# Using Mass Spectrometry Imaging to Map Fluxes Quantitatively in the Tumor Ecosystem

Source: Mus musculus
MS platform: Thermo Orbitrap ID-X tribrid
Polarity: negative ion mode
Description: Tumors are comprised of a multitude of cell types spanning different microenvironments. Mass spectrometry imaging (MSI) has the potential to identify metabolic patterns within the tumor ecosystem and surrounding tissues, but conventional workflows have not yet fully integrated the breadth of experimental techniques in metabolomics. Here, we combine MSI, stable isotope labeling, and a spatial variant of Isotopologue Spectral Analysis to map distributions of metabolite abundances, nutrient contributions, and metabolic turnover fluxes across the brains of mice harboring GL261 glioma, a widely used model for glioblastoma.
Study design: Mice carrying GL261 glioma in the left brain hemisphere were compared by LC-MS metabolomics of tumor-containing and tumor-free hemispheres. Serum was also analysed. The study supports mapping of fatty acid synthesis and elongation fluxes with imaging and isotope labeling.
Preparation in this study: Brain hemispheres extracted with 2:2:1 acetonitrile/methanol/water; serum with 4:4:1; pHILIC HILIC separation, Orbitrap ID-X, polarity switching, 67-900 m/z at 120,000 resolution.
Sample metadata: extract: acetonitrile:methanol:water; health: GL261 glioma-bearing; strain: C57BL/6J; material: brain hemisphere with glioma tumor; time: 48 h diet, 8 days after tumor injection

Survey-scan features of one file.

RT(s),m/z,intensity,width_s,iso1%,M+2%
133,163.040,6.6e3,9,-,-
133,89.032,5.0e3,20,-,-
133,201.058,4.5e3,29,-,-
133,89.045,4.0e3,13,-,-
133,89.034,3.8e3,32,-,-
133,173.009,3.3e3,16,-,-
133,248.081,2.6e3,16,-,-
133,708.684,2.3e3,17,-,-
133,74.025,2.0e3,26,-,-
133,203.104,2.0e3,18,-,-
135,135.045,1.2e4,11,-,-
135,89.028,9.0e3,23,-,-
135,75.962,8.7e3,13,-,-
135,89.029,7.7e3,16,-,-
135,182.054,7.2e3,11,-,-
135,172.958,7.1e3,13,-,-
135,71.014,6.8e3,11,-,-
135,160.061,5.4e3,11,-,-
135,78.967,4.9e3,16,-,-
135,482.759,4.9e3,15,-,-
135,279.069,4.6e3,7,-,-
135,89.045,4.3e3,14,-,-
135,89.005,3.7e3,20,-,-
135,89.009,3.2e3,23,-,-
135,119.050,3.1e3,11,-,-
135,178.018,2.6e3,14,-,-
135,281.114,1.9e3,14,-,-
137,154.947,1.4e4,14,-,-
137,93.001,9.7e3,7,-,-
137,77.970,7.9e3,13,-,-
137,83.025,7.3e3,13,-,-
137,130.051,6.3e3,11,-,-
137,157.123,5.9e3,15,-,-
137,344.035,2.5e3,7,-,-
137,134.037,2.1e3,7,-,-
137,292.892,1.7e3,37,-,-
139,194.906,2.6e4,11,-,-
139,129.019,1.7e4,6,-,-
139,128.035,9.2e3,13,-,-
139,337.898,1.8e3,33,-,-
139,170.997,1.7e3,7,-,-
139,189.040,1.6e3,11,-,-
140,175.025,1.3e4,11,-,-
140,85.030,1.2e4,9,-,-
140,152.002,1.1e4,7,-,-
140,119.035,1.0e4,9,-,-
140,99.926,7.6e3,18,-,-
140,73.029,5.1e3,13,-,-
140,396.867,2.5e3,19,-,-
142,91.021,1.7e4,13,-,-
142,187.025,1.4e4,7,10,-
142,255.229,1.1e4,8,-,-
142,169.018,8.9e3,9,-,-
142,147.030,7.6e3,9,-,-
142,171.030,6.5e3,13,-,-
142,78.959,6.1e3,15,-,-
142,87.045,5.9e3,15,-,-
142,93.019,4.6e3,11,-,-
142,199.038,4.5e3,11,-,-
142,195.906,4.0e3,28,-,-
142,232.925,3.6e3,29,-,-
142,102.056,3.0e3,19,-,-
142,79.030,2.8e3,20,-,-
142,155.947,2.5e3,29,-,-
142,414.877,2.4e3,9,-,-
142,205.160,2.3e3,13,-,-
142,360.991,2.2e3,11,-,-
142,159.066,2.1e3,9,-,-
142,474.841,1.9e3,20,-,-
142,148.040,1.9e3,11,-,-
142,78.974,1.7e3,33,-,-
142,821.565,1.6e3,11,-,-
144,129.019,3.2e4,9,5,-
144,95.980,3.1e4,33,13,-
144,154.947,2.6e4,9,-,-
144,172.958,2.5e4,27,-,-
144,272.884,7.7e3,24,-,-
144,336.899,7.5e3,20,-,-
144,258.921,6.5e3,19,-,-
144,235.954,6.3e3,27,-,-
144,161.045,4.9e3,13,-,-
144,198.954,4.6e3,17,-,-
144,170.997,2.5e3,8,-,-
144,141.019,2.5e3,9,-,-
144,335.903,2.3e3,15,-,-
144,138.019,2.0e3,13,-,-
144,257.925,2.0e3,28,-,-
144,134.894,1.6e3,11,-,-
144,192.911,1.6e3,11,-,-
144,223.040,1.6e3,13,-,-
146,107.036,7.4e3,13,-,-
146,92.025,7.1e3,11,-,-
146,140.986,5.6e3,13,-,-
146,121.029,5.5e3,19,-,-
146,474.845,3.3e3,15,-,-
146,133.050,2.6e3,13,-,-
146,404.033,2.2e3,6,-,-
146,414.876,1.8e3,13,-,-
148,191.020,1.6e4,13,-,-
148,99.009,7.2e3,15,-,-
148,79.957,6.3e3,17,-,-
148,96.960,2.4e3,11,-,-
148,403.945,1.6e3,8,-,-
150,135.044,1.3e4,7,-,-
150,119.035,1.2e4,15,-,-
150,106.981,4.8e3,15,-,-
150,177.034,1.9e3,15,-,-
150,179.059,1.8e3,18,-,-
150,255.089,1.8e3,20,-,-
152,87.045,1.7e4,20,6,-
152,255.229,1.3e4,22,-,-
152,93.019,3.5e3,15,-,-
152,141.019,2.4e3,7,-,-
152,124.991,1.9e3,9,-,-
154,128.035,2.5e4,15,-,-
154,157.123,9.2e3,15,-,-
154,159.030,6.2e3,22,-,-
154,155.002,4.5e3,17,-,-
154,143.108,3.7e3,13,-,-
154,722.690,3.3e3,42,-,-
154,80.965,3.0e3,17,-,-
154,100.986,2.0e3,22,-,-
154,138.019,2.0e3,9,-,-
155,133.050,8.9e3,9,17,-
155,121.029,7.6e3,16,-,-
155,78.959,7.5e3,16,-,-
155,78.967,7.0e3,20,-,-
155,146.046,6.3e3,15,-,-
155,92.022,6.3e3,39,-,-
155,102.056,4.4e3,13,-,-
155,91.030,4.3e3,9,-,-
155,344.035,4.3e3,18,-,-
155,121.041,3.8e3,11,-,-
155,205.160,3.5e3,26,-,-
155,130.087,3.2e3,44,-,-
155,359.124,2.9e3,18,-,-
155,834.533,2.6e3,59,-,-
155,527.019,2.5e3,14,-,-
155,603.998,2.2e3,16,-,-
155,162.982,2.2e3,33,-,-
155,129.092,2.2e3,33,-,-
155,93.009,2.0e3,39,-,-
155,177.040,1.6e3,9,-,-
155,149.047,1.6e3,41,-,-
155,114.020,1.5e3,50,-,-
157,326.111,2.0e4,14,16,-
157,135.049,2.0e4,9,10,-
157,448.041,1.9e4,20,11,7
157,288.072,1.7e4,18,10,-
157,541.175,1.5e4,14,33,-
157,555.169,1.1e4,11,23,-
157,161.045,9.1e3,14,-,-
157,155.009,7.3e3,7,-,-
157,74.991,4.4e3,11,-,-
157,123.902,3.9e3,61,-,-
157,533.166,3.3e3,9,-,-
157,117.020,3.2e3,7,-,-
157,96.970,3.1e3,37,-,-
157,79.030,2.9e3,11,-,-
157,366.014,2.9e3,11,-,-
157,115.076,2.7e3,41,-,-
157,134.054,2.5e3,22,-,-
157,187.072,2.4e3,26,-,-
157,134.058,2.3e3,16,-,-
157,129.056,2.2e3,13,-,-
157,134.062,2.0e3,14,-,-
157,134.085,2.0e3,11,-,-
157,134.038,1.9e3,20,-,-
157,134.009,1.8e3,11,-,-
157,257.240,1.8e3,26,-,-
157,267.087,1.8e3,16,-,-
157,179.056,1.8e3,78,-,-
157,795.563,1.6e3,22,-,-
159,534.188,2.4e4,14,21,-
159,329.085,1.9e4,14,16,-
159,175.025,1.8e4,7,-,-
159,199.025,1.7e4,14,11,-
159,133.051,1.7e4,11,11,-
159,116.035,1.4e4,11,-,-
159,404.035,1.3e4,20,-,-
159,157.123,1.1e4,20,12,-
159,99.009,1.0e4,11,-,-
159,147.030,1.0e4,11,-,-
159,466.123,9.4e3,11,18,-
159,99.926,9.0e3,24,-,-
159,111.009,7.5e3,22,-,-
159,131.035,6.3e3,11,-,-
159,302.066,5.8e3,14,-,-
159,101.061,5.6e3,38,-,-
159,526.021,5.4e3,18,26,-
159,235.040,5.1e3,14,-,-
159,526.018,4.7e3,18,29,-
159,140.986,4.4e3,16,-,-
159,447.043,4.1e3,18,-,-
159,540.178,4.0e3,11,-,-
159,637.163,4.0e3,13,35,-
159,74.025,3.6e3,18,-,-
159,540.174,3.1e3,11,-,-
159,708.686,3.0e3,18,-,-
159,542.172,2.6e3,16,-,-
159,148.040,2.5e3,33,-,-
159,359.126,2.4e3,13,-,-
159,142.998,2.2e3,16,-,-
159,304.063,2.2e3,13,-,-
159,134.059,2.2e3,16,-,-
159,87.004,2.1e3,29,-,-
159,68.996,2.0e3,18,-,-
159,821.566,1.6e3,14,-,-
161,135.049,2.0e4,20,-,-
161,75.962,1.7e4,41,-,-
161,107.035,1.3e4,7,-,-
161,77.970,9.8e3,35,-,-
161,124.991,9.0e3,7,-,-
161,161.009,8.8e3,14,-,-
161,197.043,4.7e3,9,-,-
161,477.178,4.1e3,14,17,-
161,115.040,3.2e3,26,-,-
161,178.051,2.6e3,27,-,-
161,466.104,2.4e3,9,-,-
161,356.121,2.4e3,14,-,-
161,515.683,2.2e3,18,-,-
161,622.009,2.1e3,18,-,-
161,241.218,1.9e3,14,-,-
161,154.087,1.8e3,29,-,-
161,124.040,1.8e3,16,-,-
163,357.089,1.0e4,16,-,-
163,266.085,6.8e3,13,-,-
163,447.046,4.2e3,18,-,-
163,326.057,4.2e3,22,-,-
163,715.141,4.1e3,13,-,-
163,332.062,2.9e3,18,-,-
163,145.014,2.5e3,14,-,-
163,132.929,2.3e3,29,-,-
163,350.072,1.9e3,18,-,-
163,525.023,1.8e3,18,-,-
164,191.020,3.0e4,26,-,-
164,256.237,2.0e4,92,-,-
164,357.090,1.1e4,14,-,-
164,87.009,9.3e3,15,-,-
164,78.959,6.9e3,7,-,-
164,93.019,4.4e3,24,-,-
164,121.041,3.6e3,13,-,-
164,372.971,3.2e3,39,-,-
164,449.041,3.1e3,20,-,-
164,405.035,2.2e3,14,-,-
164,178.041,1.9e3,13,-,-
164,151.040,1.9e3,26,-,-
164,219.051,1.9e3,74,-,-
164,392.087,1.8e3,19,-,-
164,157.087,1.7e3,27,-,-
164,156.029,1.6e3,16,-,-
166,96.977,2.1e4,31,-,-
166,104.043,1.2e4,43,15,-
166,395.133,7.1e3,16,-,-
166,106.981,6.6e3,7,-,-
166,125.994,4.4e3,7,-,-
168,128.034,1.8e4,11,-,-
168,79.957,1.3e4,5,-,-
168,129.018,6.7e3,18,-,-
170,255.229,1.4e4,19,7,-
170,145.014,5.8e3,17,-,-
170,283.259,5.2e3,19,-,-
170,161.009,3.3e3,6,-,-
170,372.972,3.2e3,9,-,-
170,79.030,2.2e3,15,-,-
170,392.090,2.0e3,9,-,-
170,127.040,1.6e3,37,-,-
170,384.920,1.5e3,13,-,-
172,112.050,7.3e3,19,-,-
172,71.014,6.8e3,9,-,-
172,146.046,6.0e3,15,-,-
172,121.029,5.8e3,15,-,-
172,96.985,4.7e3,15,-,-
172,306.943,4.6e3,13,-,-
172,708.352,3.8e3,17,-,-
172,143.108,3.2e3,13,-,-
172,100.053,3.2e3,15,-,-
172,283.257,2.6e3,17,-,-
172,189.040,2.2e3,31,-,-
172,205.160,2.1e3,9,-,-
172,336.080,1.7e3,19,-,-
174,298.957,1.9e4,11,-,-
174,106.981,1.5e4,15,-,-
174,85.030,1.5e4,106,-,-
174,83.025,1.4e4,59,-,-
174,129.039,8.7e3,19,-,-
174,78.959,6.5e3,15,-,-
174,376.935,5.5e3,13,19,16
174,258.921,5.4e3,24,-,-
174,99.926,5.3e3,11,-,-
174,101.061,4.9e3,15,-,-
174,317.019,4.4e3,17,-,-
174,80.965,3.2e3,30,-,-
174,114.936,2.4e3,24,-,-
174,130.087,2.4e3,13,-,-
174,87.003,1.8e3,9,-,-
174,300.953,1.7e3,13,-,-
174,324.953,1.6e3,11,-,-
175,172.958,2.2e4,23,-,-
175,201.113,1.2e4,19,14,-
175,89.023,8.5e3,15,-,-
175,144.030,5.4e3,9,-,-
175,302.001,5.1e3,21,-,-
175,125.991,2.9e3,17,-,-
175,126.995,2.9e3,8,-,-
175,474.845,2.5e3,19,-,-
175,150.017,2.1e3,13,-,-
175,102.020,2.0e3,9,-,-
175,299.008,1.9e3,11,-,-
175,194.940,1.9e3,57,-,-
175,146.973,1.7e3,9,-,-
175,299.956,1.6e3,11,-,-
177,155.002,4.8e3,32,-,-
177,143.035,4.8e3,29,-,-
177,140.986,3.3e3,8,-,-
177,81.953,2.8e3,21,-,-
177,96.970,2.7e3,8,-,-
177,83.014,2.0e3,43,-,-
177,93.973,1.9e3,10,-,-
177,117.036,1.7e3,15,-,-
179,75.008,1.8e4,6,10,-
179,111.009,8.1e3,24,-,-
179,129.056,2.1e3,15,-,-
179,312.095,1.6e3,19,-,-
181,111.019,1.5e4,8,-,-
181,91.039,9.8e3,11,-,-
181,110.024,2.3e3,35,-,-
183,171.066,1.2e4,10,-,-
183,336.899,5.7e3,28,-,-
183,79.030,2.8e3,22,-,-
183,663.571,1.8e3,32,-,-
183,164.058,1.7e3,15,-,-
185,96.977,2.0e4,25,-,-
185,130.931,5.3e3,67,-,-
185,101.061,4.9e3,19,-,-
185,73.029,3.7e3,37,-,-
185,102.056,3.7e3,19,-,-
185,159.009,3.6e3,19,-,-
185,143.108,3.5e3,11,-,-
185,99.045,2.9e3,23,-,-
185,93.009,2.4e3,15,-,-
187,251.079,2.5e4,13,9,-
187,369.061,2.3e4,11,13,3
187,372.105,2.2e4,9,15,-
187,119.035,1.6e4,15,-,-
187,131.035,1.4e4,35,-,-
187,187.042,1.1e4,17,-,-
187,328.046,1.0e4,19,-,-
187,189.077,4.7e3,15,-,-
187,115.076,2.5e3,22,-,-
187,482.256,2.2e3,25,-,-
187,100.986,2.1e3,41,-,-
187,414.876,2.0e3,26,-,-
187,394.087,1.6e3,8,-,-
189,194.906,2.7e4,20,-,-
189,135.029,1.9e4,7,-,-
189,143.035,1.5e4,11,-,-
189,255.229,1.4e4,13,-,-
189,284.268,1.3e4,89,-,-
189,219.015,1.1e4,64,8,-
189,381.006,9.9e3,15,-,-
189,189.040,9.7e3,7,-,-
189,127.076,9.0e3,9,-,-
189,265.045,8.7e3,15,-,-
189,140.986,5.5e3,39,-,-
189,454.150,5.3e3,17,-,-
189,502.993,4.5e3,20,-,-
189,93.019,4.1e3,15,-,-
189,195.906,4.0e3,32,-,-
189,283.259,4.0e3,6,-,-
189,173.045,3.9e3,23,-,-
189,191.056,3.8e3,23,-,-
189,306.052,3.6e3,7,-,-
189,417.078,3.4e3,13,-,-
189,495.149,2.9e3,9,-,-
189,572.116,2.9e3,15,-,-
189,303.029,2.5e3,11,-,-
189,360.998,2.3e3,13,-,-
189,124.040,2.3e3,24,-,-
189,435.089,2.2e3,15,-,-
189,129.092,1.8e3,55,-,-
189,126.020,1.8e3,28,-,-
189,176.056,1.7e3,17,-,-
189,562.957,1.6e3,18,-,-
189,580.968,1.6e3,18,-,-
191,159.010,3.0e4,7,4,-
191,289.068,2.2e4,13,11,-
191,425.014,1.4e4,18,-,-
191,243.057,1.2e4,15,22,27
191,72.993,1.1e4,9,-,-
191,279.039,1.0e4,13,-,-
191,157.123,9.7e3,34,-,-
191,99.926,9.3e3,19,-,-
191,494.123,5.9e3,15,-,-
191,200.056,5.9e3,9,-,-
191,509.115,4.9e3,13,26,-
191,112.017,4.7e3,17,-,-
191,152.035,4.6e3,11,-,-
191,303.083,4.3e3,13,-,-
191,424.018,4.0e3,18,-,-
